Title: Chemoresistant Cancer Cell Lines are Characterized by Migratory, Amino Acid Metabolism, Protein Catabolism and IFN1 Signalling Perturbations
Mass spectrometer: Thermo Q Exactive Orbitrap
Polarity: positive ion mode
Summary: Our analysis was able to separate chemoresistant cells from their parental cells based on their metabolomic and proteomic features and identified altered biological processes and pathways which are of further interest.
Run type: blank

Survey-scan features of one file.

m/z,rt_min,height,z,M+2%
376.7477,5.45,5.7e5,-,-
511.6780,5.45,5.2e5,-,-
463.6823,5.47,6.2e5,-,-
130.0861,5.47,4.0e5,-,-
209.1650,5.47,3.9e5,-,-
351.7515,5.50,8.1e5,-,-
227.6772,5.50,5.7e5,-,-
336.1800,5.50,5.6e5,-,-
184.1331,5.51,1.2e6,-,-
171.1489,5.51,6.7e5,-,-
128.0708,5.51,5.2e5,-,-
129.9581,5.51,3.7e5,-,-
227.1874,5.53,5.3e5,-,-
249.1847,5.56,5.3e5,-,-
340.2168,5.56,3.9e5,-,-
131.1181,5.57,4.0e5,-,-
419.7730,5.59,8.8e5,-,-
103.9514,5.59,5.2e5,-,-
287.8148,5.59,4.9e5,-,-
88.0756,5.59,3.5e5,-,-
202.1439,5.60,1.1e6,-,-
340.7386,5.60,5.3e5,-,-
142.0861,5.60,4.2e5,-,-
150.1124,5.62,6.0e5,-,-
100.1121,5.62,4.6e5,-,-
147.0285,5.65,7.2e5,-,-
461.6844,5.65,6.9e5,-,-
168.0687,5.65,6.0e5,-,-
235.9376,5.66,9.2e5,-,-
682.5740,5.66,7.4e5,-,-
513.6750,5.66,5.0e5,-,-
419.0560,5.66,3.7e5,-,-
90.0914,5.68,6.0e5,-,-
151.0967,5.68,6.0e5,-,-
249.1847,5.69,5.4e5,-,-
284.8219,5.69,4.0e5,-,-
146.9643,5.71,6.8e5,-,-
209.1648,5.71,5.7e5,-,-
144.9535,5.71,4.8e5,-,-
250.1184,5.73,4.9e5,-,-
